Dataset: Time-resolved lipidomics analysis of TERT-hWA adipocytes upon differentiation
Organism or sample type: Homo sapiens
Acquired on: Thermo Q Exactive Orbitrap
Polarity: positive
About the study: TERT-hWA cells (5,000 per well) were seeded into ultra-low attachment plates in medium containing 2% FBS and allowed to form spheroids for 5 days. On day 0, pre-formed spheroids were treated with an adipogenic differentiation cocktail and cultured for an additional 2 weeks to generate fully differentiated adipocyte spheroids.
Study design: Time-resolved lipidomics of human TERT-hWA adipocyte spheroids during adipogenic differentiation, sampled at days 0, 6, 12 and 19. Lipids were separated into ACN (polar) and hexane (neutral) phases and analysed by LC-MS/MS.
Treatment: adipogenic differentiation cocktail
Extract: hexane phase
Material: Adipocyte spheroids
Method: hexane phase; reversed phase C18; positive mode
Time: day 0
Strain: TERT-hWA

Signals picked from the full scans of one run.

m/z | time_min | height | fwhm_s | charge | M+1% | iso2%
644.8341 | 32.91 | 1.6e4 | 19 | - | - | -
274.9428 | 32.91 | 1.6e4 | 36 | - | - | -
341.9340 | 32.91 | 1.4e4 | 25 | - | - | -
373.9638 | 32.91 | 1.3e4 | 30 | - | - | -
782.7657 | 32.95 | 3.3e4 | 19 | - | - | -
562.8189 | 32.95 | 2.7e4 | 33 | - | - | -
754.8143 | 32.95 | 2.5e4 | 16 | - | - | -
696.8482 | 32.95 | 2.4e4 | 22 | - | - | -
698.7937 | 32.95 | 2.3e4 | 19 | - | - | -
918.7401 | 32.95 | 2.0e4 | 11 | - | - | -
303.8978 | 32.95 | 2.0e4 | 33 | - | - | -
439.8735 | 32.95 | 2.0e4 | 19 | - | - | -
720.7778 | 32.95 | 1.9e4 | 14 | - | - | -
766.7804 | 32.95 | 1.8e4 | 19 | - | - | -
902.7521 | 32.95 | 1.7e4 | 14 | - | - | -
371.8858 | 32.95 | 1.7e4 | 22 | - | - | -
890.7892 | 32.95 | 1.4e4 | 14 | - | - | -
466.8797 | 32.95 | 1.3e4 | 19 | - | - | -
518.8099 | 32.95 | 1.1e4 | 14 | - | - | -
646.7921 | 33.00 | 5.0e4 | 22 | - | - | -
714.7787 | 33.00 | 3.5e4 | 19 | - | - | -
494.8313 | 33.00 | 3.5e4 | 30 | - | - | -
618.8400 | 33.00 | 3.4e4 | 22 | - | - | -
448.8275 | 33.00 | 3.2e4 | 30 | - | - | -
628.8607 | 33.00 | 3.1e4 | 27 | - | - | -
686.8272 | 33.00 | 3.1e4 | 19 | - | - | -
630.8063 | 33.00 | 2.9e4 | 19 | - | - | -
516.8153 | 33.00 | 2.7e4 | 25 | - | - | -
584.8028 | 33.00 | 2.6e4 | 19 | - | - | -
850.7526 | 33.00 | 2.3e4 | 16 | - | - | -
576.8464 | 33.00 | 2.1e4 | 22 | - | - | -
652.7901 | 33.00 | 1.8e4 | 16 | - | - | -
273.9461 | 33.00 | 1.5e4 | 27 | - | - | -
496.8280 | 33.00 | 1.4e4 | 22 | - | - | -
342.9296 | 33.00 | 1.1e4 | 14 | - | - | -
268.0971 | 33.00 | 1.1e4 | 14 | - | - | -
510.8164 | 33.04 | 8.1e4 | 30 | - | - | -
578.8043 | 33.04 | 6.1e4 | 22 | - | - | -
482.8654 | 33.04 | 4.7e4 | 27 | - | - | -
550.8525 | 33.04 | 4.0e4 | 30 | - | - | -
702.8056 | 33.04 | 2.5e4 | 22 | - | - | -
380.8397 | 33.04 | 2.5e4 | 41 | - | - | -
312.8521 | 33.04 | 2.2e4 | 66 | - | - | -
720.7371 | 33.04 | 1.5e4 | 16 | - | - | -
454.7840 | 33.04 | 1.4e4 | 35 | - | - | -
370.8784 | 33.04 | 1.4e4 | 17 | - | - | -
838.7797 | 33.04 | 1.3e4 | 14 | - | - | -
398.8918 | 33.04 | 1.2e4 | 27 | - | - | -
522.7721 | 33.04 | 1.2e4 | 27 | - | - | -
636.7636 | 33.04 | 1.2e4 | 27 | - | - | -
369.8875 | 33.04 | 1.2e4 | 25 | - | - | -
704.7501 | 33.04 | 1.1e4 | 11 | - | - | -
445.8306 | 33.04 | 1.1e4 | 22 | - | - | -
906.7664 | 33.04 | 1.0e4 | 11 | - | - | -
610.1861 | 33.04 | 9.6e3 | 49 | - | - | -
828.7570 | 33.04 | 9.3e3 | 11 | - | - | -
414.8777 | 33.09 | 5.1e4 | 30 | 1 | 21 | -
652.7495 | 33.09 | 1.8e4 | 19 | - | - | -
390.8144 | 33.09 | 1.8e4 | 33 | - | - | -
692.7824 | 33.09 | 1.6e4 | 25 | - | - | -
770.7933 | 33.09 | 1.6e4 | 19 | - | - | -
650.7910 | 33.09 | 1.3e4 | 27 | - | - | -
564.8165 | 33.09 | 1.2e4 | 16 | - | - | -
526.7902 | 33.09 | 1.2e4 | 14 | - | - | -
760.7704 | 33.09 | 1.2e4 | 11 | - | - | -
453.8625 | 33.09 | 1.1e4 | 25 | - | - | -
718.7784 | 33.09 | 1.0e4 | 11 | - | - | -
348.8869 | 33.09 | 9.1e3 | 22 | - | - | -
346.8895 | 33.14 | 6.4e4 | 41 | - | - | -
278.9017 | 33.14 | 6.1e4 | 57 | - | - | -
584.7613 | 33.14 | 2.3e4 | 30 | - | - | -
488.8205 | 33.14 | 2.0e4 | 25 | - | - | -
458.8022 | 33.14 | 1.6e4 | 22 | - | - | -
538.8792 | 33.14 | 1.3e4 | 41 | - | - | -
776.7497 | 33.14 | 1.2e4 | 19 | - | - | -
472.8367 | 33.14 | 1.1e4 | 27 | - | - | -
314.8475 | 33.14 | 1.0e4 | 30 | - | - | -
658.7055 | 33.14 | 8.6e3 | 19 | - | - | -
420.8342 | 33.18 | 2.5e4 | 33 | - | - | -
470.8918 | 33.18 | 1.6e4 | 68 | - | - | -
612.8237 | 33.18 | 1.4e4 | 57 | - | - | -
574.7326 | 33.18 | 1.2e4 | 11 | - | - | -
377.8418 | 33.18 | 1.2e4 | 52 | - | - | -
280.8990 | 33.18 | 1.2e4 | 38 | - | - | -
376.8355 | 33.18 | 1.1e4 | 25 | - | - | -
656.7478 | 33.18 | 1.1e4 | 19 | - | - | -
351.8549 | 33.18 | 1.0e4 | 60 | - | - | -
354.8432 | 33.18 | 1.0e4 | 25 | - | - | -
714.7195 | 33.18 | 9.8e3 | 19 | - | - | -
404.8486 | 33.23 | 1.2e4 | 22 | - | - | -
606.8671 | 33.23 | 1.0e4 | 14 | - | - | -
442.7779 | 33.23 | 9.4e3 | 14 | - | - | -
782.7054 | 33.23 | 8.0e3 | 11 | - | - | -
352.8461 | 33.27 | 4.4e4 | 52 | - | - | -
270.9718 | 33.27 | 2.7e4 | 57 | - | - | -
402.9037 | 33.27 | 2.1e4 | 63 | - | - | -
472.7954 | 33.27 | 1.5e4 | 55 | - | - | -
334.9158 | 33.27 | 1.4e4 | 71 | - | - | -
408.8602 | 33.27 | 1.2e4 | 33 | - | - | -
285.8912 | 33.27 | 1.1e4 | 49 | - | - | -
